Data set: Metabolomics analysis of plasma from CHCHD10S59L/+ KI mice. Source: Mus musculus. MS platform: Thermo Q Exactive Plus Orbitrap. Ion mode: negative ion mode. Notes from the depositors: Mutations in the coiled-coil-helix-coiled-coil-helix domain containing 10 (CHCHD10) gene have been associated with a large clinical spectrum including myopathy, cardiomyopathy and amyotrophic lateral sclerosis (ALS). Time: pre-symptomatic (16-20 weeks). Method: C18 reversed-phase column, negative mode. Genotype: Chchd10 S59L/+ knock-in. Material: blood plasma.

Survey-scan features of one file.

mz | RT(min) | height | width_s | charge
138.055 | 6.77 | 5.2e6 | 4 | 1
216.981 | 6.87 | 3.7e6 | 8 | -
121.028 | 6.90 | 1.0e7 | 4 | 1
293.115 | 6.94 | 2.7e6 | 4 | 1
158.081 | 7.01 | 1.8e7 | 4 | 1
226.070 | 7.01 | 1.6e6 | 4 | -
188.986 | 7.02 | 6.5e6 | 10 | -
246.992 | 7.05 | 1.3e6 | 9 | -
134.060 | 7.10 | 2.0e6 | 4 | 1
178.050 | 7.11 | 3.3e7 | 4 | 1
246.038 | 7.11 | 2.8e6 | 4 | 1
200.092 | 7.12 | 2.2e6 | 8 | 1
261.008 | 7.18 | 3.6e6 | 6 | 1
172.097 | 7.30 | 1.9e7 | 3 | 1
240.085 | 7.30 | 1.4e6 | 3 | 1
230.997 | 7.46 | 2.2e7 | 6 | 1
246.992 | 7.46 | 3.5e6 | 7 | -
252.979 | 7.46 | 1.7e6 | 6 | 1
159.065 | 7.54 | 4.5e6 | 23 | -
172.040 | 7.63 | 1.7e6 | 3 | 1
231.992 | 7.65 | 1.4e6 | 8 | -
188.092 | 7.74 | 1.4e6 | 4 | 1
327.073 | 7.75 | 3.9e6 | 4 | 1
192.066 | 7.76 | 2.4e7 | 4 | 1
260.054 | 7.76 | 3.0e6 | 4 | 1
158.081 | 7.89 | 3.3e6 | 4 | 1
172.991 | 7.90 | 7.5e7 | 9 | 1
226.108 | 7.93 | 1.3e6 | 3 | 1
131.070 | 7.99 | 2.2e6 | 18 | 1
287.162 | 8.05 | 1.6e6 | 3 | 1
290.173 | 8.08 | 7.5e6 | 5 | 1
276.157 | 8.09 | 1.7e6 | 5 | -
158.081 | 8.11 | 6.8e6 | 4 | 1
110.975 | 8.11 | 2.2e6 | 10 | -
212.002 | 8.13 | 7.1e7 | 9 | 1
279.990 | 8.14 | 3.2e6 | 10 | 1
68.994 | 8.26 | 1.2e6 | 32 | -
221.947 | 8.27 | 1.9e6 | 150 | -
293.118 | 8.28 | 4.8e6 | 4 | 1
241.119 | 8.36 | 2.2e6 | 3 | 1
172.097 | 8.37 | 2.0e6 | 4 | 1
283.083 | 8.43 | 6.6e6 | 4 | 1
174.955 | 8.50 | 5.2e6 | 141 | -
192.066 | 8.52 | 8.8e6 | 4 | 1
208.061 | 8.52 | 1.3e6 | 3 | 1
245.013 | 8.53 | 5.4e6 | 5 | 1
172.097 | 8.55 | 1.0e7 | 4 | 1
130.086 | 8.55 | 1.3e6 | 3 | 1
204.066 | 8.63 | 5.5e6 | 6 | 1
244.072 | 8.63 | 3.6e6 | 5 | -
142.123 | 8.63 | 2.2e6 | 3 | -
165.055 | 8.63 | 2.0e6 | 8 | -
68.994 | 8.63 | 1.4e6 | 122 | -
186.113 | 8.63 | 1.1e9 | 3 | 1
254.101 | 8.63 | 3.9e7 | 5 | 1
286.039 | 8.63 | 2.6e7 | 3 | 1
125.096 | 8.63 | 1.3e7 | 3 | 1
231.077 | 8.63 | 4.0e6 | 3 | 1
187.110 | 8.63 | 3.4e6 | 3 | -
463.204 | 8.63 | 3.1e6 | 4 | 1
208.095 | 8.63 | 3.0e6 | 5 | -
134.894 | 8.63 | 2.0e6 | 3 | -
456.157 | 8.63 | 1.6e6 | 3 | -
305.013 | 8.63 | 1.6e6 | 3 | -
99.924 | 8.63 | 1.4e6 | 2 | -
373.235 | 8.64 | 1.9e7 | 2 | 1
222.090 | 8.64 | 6.9e6 | 3 | 1
117.927 | 8.64 | 2.1e6 | 175 | 1
457.188 | 8.64 | 2.1e6 | 4 | 1
168.102 | 8.64 | 1.3e6 | 3 | -
395.217 | 8.64 | 1.8e7 | 4 | 1
214.108 | 8.66 | 2.1e6 | 6 | -
316.072 | 8.66 | 1.7e6 | 6 | 1
242.997 | 8.66 | 1.5e6 | 5 | -
322.089 | 8.68 | 2.6e6 | 6 | -
258.992 | 8.69 | 2.1e6 | 7 | 1
275.024 | 8.69 | 6.0e6 | 4 | 1
144.045 | 8.70 | 8.3e6 | 3 | -
144.922 | 8.74 | 1.3e6 | 5 | -
230.140 | 8.74 | 1.2e6 | 3 | 1
216.124 | 8.74 | 1.8e6 | 4 | 1
234.135 | 8.74 | 1.7e6 | 4 | 1
235.926 | 8.75 | 2.2e6 | 59 | -
221.947 | 8.75 | 2.1e6 | 61 | -
145.050 | 8.75 | 1.2e6 | 55 | -
172.097 | 8.75 | 1.4e7 | 4 | 1
240.085 | 8.75 | 1.8e6 | 4 | 1
99.924 | 8.75 | 1.3e6 | 14 | -
426.191 | 8.79 | 1.6e6 | 3 | 1
266.995 | 8.79 | 4.8e6 | 5 | 1
245.013 | 8.80 | 4.4e7 | 5 | 1
129.055 | 8.81 | 1.2e7 | 6 | 1
247.119 | 8.81 | 1.7e6 | 4 | 1
164.034 | 8.81 | 3.1e6 | 4 | 1
197.043 | 8.81 | 1.3e6 | 6 | 1
273.008 | 8.83 | 3.1e6 | 6 | 1
206.082 | 8.83 | 7.5e6 | 4 | 1
226.108 | 8.84 | 2.8e6 | 5 | -
201.113 | 8.85 | 1.5e6 | 3 | 1
257.035 | 8.89 | 1.4e6 | 6 | -
173.081 | 8.90 | 9.6e7 | 6 | 1
195.063 | 8.90 | 1.6e7 | 6 | 1
111.080 | 8.90 | 3.5e6 | 5 | 1
369.154 | 8.90 | 1.3e6 | 4 | 1
359.125 | 8.91 | 1.2e6 | 3 | 1
263.052 | 8.91 | 2.2e6 | 7 | 1
172.097 | 8.92 | 1.3e7 | 3 | 1
240.085 | 8.92 | 1.3e6 | 4 | 1
242.140 | 8.92 | 1.2e6 | 3 | 1
206.082 | 8.94 | 2.7e6 | 4 | 1
258.135 | 8.99 | 2.0e6 | 7 | 1
202.108 | 9.00 | 2.8e6 | 4 | 1
226.108 | 9.00 | 1.6e6 | 5 | -
157.086 | 9.01 | 2.4e6 | 6 | 1
210.113 | 9.05 | 2.3e6 | 4 | 1
187.006 | 9.07 | 1.5e6 | 6 | -
197.043 | 9.08 | 1.6e6 | 6 | 1
129.055 | 9.09 | 1.2e7 | 6 | 1
171.066 | 9.10 | 2.9e6 | 4 | 1
144.922 | 9.16 | 1.3e6 | 42 | -
236.093 | 9.20 | 4.0e6 | 4 | 1
283.167 | 9.21 | 1.4e6 | 4 | 1
241.108 | 9.35 | 5.2e6 | 4 | 1
99.925 | 9.35 | 1.3e6 | 38 | -
417.120 | 9.37 | 2.3e6 | 3 | 1
240.124 | 9.37 | 3.3e6 | 3 | 1
246.992 | 9.38 | 1.3e7 | 6 | 1
217.108 | 9.39 | 1.9e6 | 6 | 1
189.113 | 9.43 | 3.1e6 | 3 | 1
268.117 | 9.45 | 1.6e6 | 4 | 1
200.129 | 9.45 | 1.6e7 | 3 | 1
401.230 | 9.45 | 2.0e6 | 5 | 1
254.140 | 9.46 | 1.8e6 | 3 | 1
297.098 | 9.47 | 1.5e6 | 3 | 1
137.023 | 9.49 | 9.1e6 | 5 | 1
261.135 | 9.50 | 2.8e6 | 4 | 1
385.235 | 9.56 | 1.3e7 | 3 | 1
189.113 | 9.56 | 3.1e6 | 3 | 1
571.234 | 9.56 | 2.8e6 | 3 | 1
151.039 | 9.58 | 1.4e7 | 6 | 1
230.997 | 9.58 | 2.1e8 | 6 | 1
243.124 | 9.58 | 1.8e6 | 5 | 1
484.984 | 9.58 | 1.6e6 | 4 | 1
298.985 | 9.59 | 5.2e6 | 6 | 1
373.235 | 9.63 | 1.3e6 | 3 | 1
231.124 | 9.68 | 1.7e6 | 4 | -
371.219 | 9.68 | 6.2e6 | 4 | 1
228.124 | 9.69 | 1.9e6 | 7 | 1
457.165 | 9.69 | 1.3e6 | 4 | 1
209.079 | 9.69 | 3.7e7 | 5 | 1
224.129 | 9.69 | 1.5e7 | 4 | 1
187.097 | 9.70 | 2.8e8 | 4 | 1
125.096 | 9.70 | 9.7e6 | 4 | 1
397.185 | 9.70 | 6.7e6 | 3 | 1
271.050 | 9.70 | 2.3e6 | 5 | -
441.149 | 9.70 | 1.3e6 | 4 | 1
419.167 | 9.70 | 4.0e6 | 3 | 1
413.149 | 9.70 | 1.4e6 | 3 | -
277.067 | 9.71 | 4.1e6 | 6 | -
261.008 | 9.71 | 6.3e6 | 5 | 1
107.049 | 9.76 | 1.3e6 | 6 | 1
187.007 | 9.77 | 6.3e7 | 7 | 1
254.995 | 9.77 | 2.0e6 | 6 | 1
186.113 | 9.78 | 5.9e6 | 4 | 1
145.086 | 9.79 | 1.8e6 | 10 | -
99.924 | 9.80 | 1.3e6 | 12 | -
171.102 | 9.81 | 9.2e6 | 4 | 1
525.228 | 9.82 | 1.8e6 | 3 | 1
153.018 | 9.82 | 5.0e6 | 13 | 1
212.129 | 9.82 | 1.6e6 | 3 | 1
383.219 | 9.83 | 1.1e7 | 3 | 1
469.165 | 9.83 | 2.3e6 | 4 | 1
222.080 | 9.85 | 1.3e6 | 4 | 1
243.124 | 9.86 | 4.2e6 | 4 | 1
268.156 | 9.86 | 1.6e6 | 3 | 1
341.209 | 9.86 | 1.4e6 | 3 | 1
185.027 | 9.89 | 6.0e6 | 6 | 1
253.051 | 9.89 | 1.4e6 | 3 | 1
337.214 | 9.90 | 1.7e6 | 3 | 1
240.124 | 9.91 | 1.0e7 | 5 | 1
228.160 | 9.95 | 2.0e6 | 4 | 1
385.235 | 9.95 | 2.5e6 | 8 | -
186.113 | 9.95 | 2.6e6 | 4 | 1
212.129 | 9.96 | 2.6e6 | 3 | 1
357.240 | 9.97 | 1.3e6 | 4 | 1
272.151 | 9.98 | 1.8e6 | 8 | 1
214.145 | 10.06 | 3.4e7 | 3 | 1
282.133 | 10.06 | 3.5e6 | 3 | 1
159.102 | 10.08 | 2.2e6 | 3 | 1
355.224 | 10.12 | 1.0e7 | 3 | 1
269.140 | 10.22 | 2.7e6 | 4 | 1
355.224 | 10.28 | 1.7e7 | 4 | 1
226.145 | 10.29 | 4.7e7 | 3 | 1
345.195 | 10.29 | 1.6e6 | 3 | 1
362.120 | 10.29 | 1.3e6 | 3 | 1
201.113 | 10.29 | 4.2e7 | 3 | 1
182.154 | 10.29 | 1.4e7 | 3 | 1
223.095 | 10.29 | 7.9e6 | 4 | 1
294.133 | 10.29 | 6.9e6 | 3 | 1
291.083 | 10.29 | 1.6e6 | 4 | 1
